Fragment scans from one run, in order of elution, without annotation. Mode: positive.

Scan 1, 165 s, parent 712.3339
<masses>116.032 116.069 119.039 119.086 126.049 129.064 145.055 152.054 155.082 168.057 171.072 186.078 204.083 205.105 285.686 286.140 287.164 348.069 361.016 369.133 508.267 541.061 570.285 577.002 592.379 621.303 640.284 712.324</masses>
<heights>13.12 49.32 15.83 11.77 14.93 11.77 12.45 14.93 13.81 13.35 14.26 11.99 14.26 13.81 11.77 100.00 12.45 20.81 11.54 13.12 14.93 13.12 15.61 14.03 15.16 12.45 13.12 15.61</heights>

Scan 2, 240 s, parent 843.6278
<masses>87.060 118.084 219.145 249.058 403.075 466.231 506.825 534.055 537.312 572.641 588.490 600.174 601.699 637.349 661.988 667.071 711.389 747.048 755.201 757.985 773.320 791.647 826.613 826.813 832.356 839.416 841.326 843.630</masses>
<heights>8.78 7.72 8.65 9.32 7.99 7.72 9.98 9.72 7.86 8.39 7.99 7.59 8.92 9.85 8.12 7.72 8.39 7.99 8.12 9.72 7.72 7.86 8.12 10.39 10.79 10.92 7.86 100.00</heights>

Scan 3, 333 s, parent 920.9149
<masses>122.059 168.046 178.021 204.087 258.172 261.157 282.115 337.281 365.270 546.020 548.117 555.771 594.165 640.672 677.478 682.408 699.852 740.828 742.024 752.026 792.599 822.926 854.530 856.059 861.214 877.037 916.515 918.948</masses>
<heights>71.00 84.08 55.08 71.00 69.58 68.12 66.65 56.54 57.96 63.77 68.12 53.61 72.46 60.89 79.69 71.00 68.12 66.65 53.61 63.77 78.27 81.15 100.00 55.08 63.77 62.30 53.61 72.46</heights>

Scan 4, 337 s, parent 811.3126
<masses>102.089 126.051 176.066 184.072 208.007 229.153 251.117 340.284 411.161 422.243 423.359 425.138 425.191 426.137 427.132 438.370 468.027 473.107 490.917 497.151 524.720 543.240 558.957 601.226 635.093 656.985 696.143 727.142</masses>
<heights>12.13 10.76 12.33 24.07 9.59 11.16 12.72 13.31 13.50 10.96 11.35 100.00 10.57 30.32 17.81 9.59 9.98 10.57 11.94 13.70 11.35 12.13 9.98 9.98 13.89 10.37 10.57 9.98</heights>

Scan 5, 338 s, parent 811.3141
<masses>134.014 167.038 175.037 175.089 176.061 197.088 206.117 266.884 337.993 357.945 401.932 409.174 410.151 425.138 425.207 426.141 426.335 427.135 428.142 525.094 546.913 627.562 635.345 639.179 645.921 647.124 666.165 719.089</masses>
<heights>5.96 5.37 5.84 6.08 6.43 5.73 6.54 6.89 6.08 5.84 5.96 5.37 6.19 100.00 5.73 12.73 6.19 15.89 5.84 5.49 5.37 7.13 5.73 6.43 6.54 9.81 7.01 5.49</heights>

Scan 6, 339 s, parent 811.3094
<masses>425.138 426.141 427.136</masses>
<heights>100.00 23.55 15.95</heights>

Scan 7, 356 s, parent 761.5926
<masses>162.045 184.073 185.073 311.981 378.019 390.202 404.290 414.872 440.838 460.899 466.214 488.906 496.345 515.725 530.972 546.066 571.167 581.796 587.025 601.499 623.991 636.888 665.307 666.646 673.061 743.524 759.885 761.592</masses>
<heights>13.07 100.00 13.31 15.60 10.55 11.69 12.16 13.99 15.60 12.16 15.60 11.01 13.07 10.78 10.55 11.01 10.78 13.54 10.78 12.38 11.24 11.01 10.78 11.01 14.45 12.16 12.16 12.61</heights>

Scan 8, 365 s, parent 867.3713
<masses>216.917 312.912 336.219 395.173 437.206 453.168 454.170 455.180 456.159 473.973 585.101 649.239 651.089 690.068</masses>
<heights>4.78 4.48 5.23 4.25 7.36 100.00 18.90 10.09 8.27 4.63 4.86 4.48 4.93 4.63</heights>

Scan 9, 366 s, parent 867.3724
<masses>437.198 453.167 454.174 455.165 456.167</masses>
<heights>4.94 100.00 32.42 15.11 7.89</heights>

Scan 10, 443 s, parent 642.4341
<masses>63.053 130.042 133.089 151.009 177.110 185.073 189.817 229.174 235.065 235.113 299.122 300.337 301.141 302.141 313.134 321.198 329.171 337.259 364.281 365.285 366.270 367.269 381.009 477.235 526.283 527.308 577.485 639.485</masses>
<heights>7.12 7.26 14.65 8.44 7.39 7.52 7.39 7.12 7.12 8.44 7.39 7.12 51.71 12.79 7.26 8.71 10.16 7.12 100.00 21.63 12.27 11.87 7.12 8.44 9.37 9.50 8.18 7.39</heights>

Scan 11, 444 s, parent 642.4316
<masses>89.060 102.059 133.082 184.074 194.094 205.148 242.136 264.273 269.982 299.094 301.139 302.082 319.216 324.220 347.306 364.284 365.281 366.263 392.329 395.142 443.966 459.922 527.291 544.233 546.348 554.507 599.192 639.410</masses>
<heights>19.03 18.57 38.75 21.12 12.52 14.61 15.54 24.83 15.77 13.22 40.84 13.22 16.00 13.68 12.76 100.00 18.10 20.65 14.38 12.30 12.30 14.61 12.99 13.45 19.03 12.30 13.45 12.76</heights>

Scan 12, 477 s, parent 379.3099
<masses>58.969 76.946 101.059 101.900 129.042 162.043 170.117 182.085 183.091 184.098 193.967 195.095 197.099 199.111 219.116 229.160 237.136 252.120 279.175 287.982 288.103 292.190 317.224 344.936 350.213 357.249 359.353 379.311</masses>
<heights>4.49 5.68 4.40 4.13 6.69 4.22 5.04 22.09 7.51 6.41 4.77 4.58 4.49 5.22 4.86 5.04 4.13 3.94 4.58 4.68 4.49 6.05 5.22 6.14 4.40 4.13 4.58 100.00</heights>

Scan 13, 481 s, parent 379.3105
<masses>123.118 131.079 145.071 169.055 172.095 179.091 179.118 182.083 184.071 186.118 195.089 219.987 232.072 236.233 251.161 271.207 284.312 306.305 308.305 322.235 325.064 336.197 339.207 354.024 354.324 379.311</masses>
<heights>6.64 6.04 5.07 7.24 4.11 2.90 9.78 16.66 3.86 6.76 4.59 5.31 7.85 6.40 4.11 4.83 5.44 9.66 3.99 4.47 4.35 4.35 4.95 3.14 6.28 100.00</heights>

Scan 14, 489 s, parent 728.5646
<masses>91.054 95.090 106.070 124.996 146.980 164.991 184.074 185.084 210.204 235.165 257.193 337.271 339.289 361.360 362.278 542.474 543.496 550.913 583.515 588.544 591.529 591.570 666.467 667.495 668.499 724.509 725.554 726.525</masses>
<heights>17.82 18.38 16.99 17.82 18.10 20.89 100.00 27.86 16.43 18.66 16.99 36.50 37.33 22.01 18.38 16.15 23.68 17.55 23.95 17.82 22.01 17.82 38.45 28.69 24.79 16.71 34.25 18.38</heights>

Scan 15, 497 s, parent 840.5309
<masses>86.095 126.048 130.105 131.916 163.107 184.072 185.083 190.102 239.240 265.250 294.304 336.241 336.285 352.277 369.289 384.380 412.142 577.509 578.513 657.570 724.508 780.578 782.578 783.572 822.578 823.832 836.698 837.652</masses>
<heights>24.21 15.08 11.46 12.52 12.32 100.00 42.68 15.08 12.95 11.68 12.52 12.74 12.10 14.86 11.46 11.46 14.44 33.54 14.01 14.65 14.01 18.26 12.74 23.99 12.32 12.52 11.68 15.92</heights>

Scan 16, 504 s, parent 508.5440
<masses>85.100 88.072 93.072 102.087 110.071 110.101 168.087 179.107 182.204 184.074 201.071 240.283 243.288 256.266 266.144 284.289 307.325 313.207 351.985 366.799 390.366 409.732 422.484 444.417 451.338 452.398 491.974 508.545</masses>
<heights>14.37 8.89 8.00 10.08 9.78 10.37 10.08 8.29 8.59 8.00 10.22 8.00 9.63 24.00 8.15 10.82 7.85 8.74 8.59 10.37 8.00 9.92 8.89 8.15 13.33 8.00 7.85 100.00</heights>

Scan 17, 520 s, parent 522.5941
<masses>78.033 155.012 184.071 217.195 222.026 239.053 245.227 252.265 270.311 271.316 282.272 298.936 299.256 306.208 323.361 324.237 337.197 356.246 366.414 378.286 383.356 384.338 393.377 395.335 442.346 463.339 519.592 522.595</masses>
<heights>5.12 5.63 7.81 8.45 4.61 5.89 6.02 5.25 7.43 7.43 5.25 5.63 5.51 7.04 5.76 8.83 6.53 6.79 5.12 4.86 9.34 5.51 4.86 6.92 4.48 5.76 4.61 100.00</heights>

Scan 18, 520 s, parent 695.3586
<masses>97.098 107.046 124.997 135.113 184.072 185.079 186.071 240.234 277.215 315.047 328.266 337.027 337.266 477.324 517.383 525.174 552.532 561.173 581.240 581.324 582.246 637.303 638.297 651.865 659.287 660.308 660.751 693.526</masses>
<heights>8.54 7.28 9.02 13.13 45.41 9.49 8.54 8.86 9.18 9.49 8.07 9.34 8.23 8.07 7.59 24.68 16.61 9.65 70.41 8.54 39.40 36.87 23.10 7.43 100.00 8.23 8.70 9.81</heights>

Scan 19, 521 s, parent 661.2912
<masses>118.084 184.073 341.187 391.207 442.132 565.154 584.247 659.286 659.470 661.282</masses>
<heights>4.11 6.98 4.17 4.49 4.67 4.05 4.05 100.00 5.98 16.52</heights>

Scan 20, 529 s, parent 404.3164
<masses>75.945 86.098 94.074 118.088 120.079 121.085 125.009 132.108 135.056 138.069 146.103 147.114 148.073 180.125 182.188 184.072 185.081 187.145 189.111 195.086 204.038 222.966 230.938 238.119 264.268 266.183 356.216 363.187</masses>
<heights>14.93 23.88 21.64 23.13 83.20 26.49 27.61 21.64 22.01 17.16 25.00 21.64 18.29 17.16 23.13 100.00 20.15 15.67 16.80 15.67 16.80 17.16 21.26 15.30 23.51 23.51 15.30 17.54</heights>

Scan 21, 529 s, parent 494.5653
<masses>101.063 162.878 184.072 194.060 211.069 229.114 233.157 245.111 252.031 262.717 266.254 276.110 307.102 311.311 340.196 349.183 358.286 378.777 386.148 392.352 393.184 396.351 420.134 438.870 452.407 474.440 487.373 494.563</masses>
<heights>12.47 10.47 29.39 12.25 8.69 12.92 10.69 14.03 11.80 8.47 8.24 10.02 9.80 9.58 9.36 11.58 8.69 9.80 11.13 11.13 13.81 8.69 12.47 9.13 9.36 9.80 9.58 100.00</heights>

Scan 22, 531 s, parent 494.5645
<masses>85.101 102.092 150.131 158.024 163.025 184.076 211.141 214.246 242.244 242.278 244.287 245.005 254.112 273.270 280.301 284.299 312.029 321.344 340.350 408.774 414.194 475.301 478.413 480.319 487.702 492.520 492.569 494.564</masses>
<heights>13.82 16.58 11.56 15.08 15.58 13.06 14.32 12.06 13.06 16.33 10.30 10.55 14.58 12.06 12.31 8.80 15.33 9.55 11.30 13.82 9.30 9.05 14.58 14.82 10.55 14.07 14.32 100.00</heights>

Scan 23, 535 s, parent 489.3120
<masses>90.057 103.057 125.095 142.018 162.138 173.030 200.063 202.053 268.324 305.296 307.105 363.179 372.255 373.280 376.293 383.161 405.269 406.250 429.283 431.979 443.320 446.334 449.296 474.443 477.583 486.417 487.362 489.311</masses>
<heights>11.72 11.22 9.57 9.24 7.59 9.24 8.25 8.91 6.11 8.91 5.28 6.60 9.90 6.27 5.44 7.26 7.10 6.93 8.25 9.57 10.23 5.78 7.59 6.93 6.11 9.08 6.27 100.00</heights>

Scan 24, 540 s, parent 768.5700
<masses>111.084 133.102 146.982 160.823 164.009 170.107 184.074 185.078 186.080 313.283 330.279 341.308 565.552 577.517 585.515 603.539 624.500 625.508 627.535 628.543 707.512 709.477 709.522 710.529 711.521 723.489 766.535 766.577</masses>
<heights>7.62 6.16 9.06 6.52 9.06 6.98 100.00 10.79 10.88 8.98 7.53 25.12 6.89 12.33 7.53 6.71 14.95 15.50 17.32 18.23 8.43 6.62 11.06 10.88 6.52 7.07 9.16 8.34</heights>

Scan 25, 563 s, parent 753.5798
<masses>86.095 91.056 95.083 97.099 121.103 146.980 164.012 184.073 261.221 361.273 362.274 389.308 441.224 467.326 551.501 569.466 570.613 571.471 573.479 574.478 577.526 612.555 614.542 694.518 695.466 695.515 696.464 697.479</masses>
<heights>14.28 8.73 15.08 9.86 13.83 38.55 8.50 100.00 12.24 9.19 15.20 9.52 11.45 9.86 10.77 9.64 8.50 12.82 21.77 10.55 9.41 11.90 10.31 11.90 13.15 19.04 8.50 13.49</heights>

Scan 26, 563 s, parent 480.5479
<masses>133.113 153.038 156.961 184.071 191.133 197.197 211.053 213.023 223.097 242.287 256.262 258.283 277.109 279.171 308.291 320.020 326.288 337.171 341.220 359.239 373.292 394.339 420.316 437.317 437.413 465.510 478.309 480.546</masses>
<heights>8.40 14.34 9.84 7.79 14.55 8.20 9.22 11.68 8.61 9.22 9.63 7.58 9.42 12.71 11.27 9.01 8.40 11.07 10.04 7.99 7.99 8.81 9.63 10.04 13.11 9.22 10.25 100.00</heights>

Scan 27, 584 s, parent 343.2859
<masses>104.050 124.998 166.060 174.059 177.104 184.071 185.077 201.127 211.144 217.198 221.869 225.099 247.135 253.286 261.134 264.121 264.267 265.169 265.278 267.228 280.118 299.276 299.307 303.216 326.176 327.218 341.260 341.366</masses>
<heights>12.85 12.63 10.06 10.92 14.99 100.00 12.85 10.28 11.13 9.64 9.00 9.21 12.42 10.71 10.71 11.13 32.98 7.07 7.28 11.13 9.64 7.50 7.71 9.64 10.49 12.85 11.13 10.49</heights>

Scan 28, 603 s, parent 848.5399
<masses>87.097 96.945 117.088 139.030 146.980 184.073 185.076 233.173 250.247 299.249 305.995 421.240 465.249 492.072 503.501 506.493 522.746 575.475 590.498 721.481 724.489 725.552 760.589 780.558 781.555 782.565 789.596 845.426</masses>
<heights>15.69 15.69 45.75 15.69 32.45 100.00 16.22 15.95 16.49 18.35 17.82 18.88 18.09 17.55 15.69 31.37 17.02 15.43 15.95 39.36 22.61 20.74 19.15 56.93 50.54 45.21 16.76 15.69</heights>

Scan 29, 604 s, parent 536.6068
<masses>84.085 100.080 137.001 256.261 257.266 264.276 265.249 282.276 282.324 283.270 283.328 296.887 299.301 300.309 316.233 352.269 381.801 405.178 429.352 451.232 483.536 492.539 493.566 510.550 520.596 534.464 534.552 536.605</masses>
<heights>13.28 18.12 13.77 25.85 12.56 11.35 12.08 31.64 22.95 22.71 13.05 14.01 39.38 14.73 11.11 15.70 12.08 12.81 11.83 11.11 14.73 35.50 11.83 13.28 13.77 12.56 16.66 100.00</heights>

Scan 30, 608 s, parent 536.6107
<masses>102.070 123.100 138.059 204.087 228.239 249.183 256.259 262.260 267.273 269.132 270.327 279.051 281.285 282.274 282.279 284.301 299.305 338.340 433.352 467.833 490.525 495.552 497.271 516.316 526.438 534.473 534.598 536.611</masses>
<heights>13.67 10.11 9.74 13.29 11.80 9.17 11.24 13.11 9.74 11.61 9.36 9.92 19.85 16.86 16.48 12.36 14.42 11.05 9.74 14.61 12.73 9.36 8.80 9.17 10.30 11.05 16.10 100.00</heights>

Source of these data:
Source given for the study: Homo sapiens
Acquired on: maXis
Preparation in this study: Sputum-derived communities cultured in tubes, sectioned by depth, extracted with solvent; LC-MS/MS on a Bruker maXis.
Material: sputum culture section
Dataset: 3D WinCF Tubes
Accession: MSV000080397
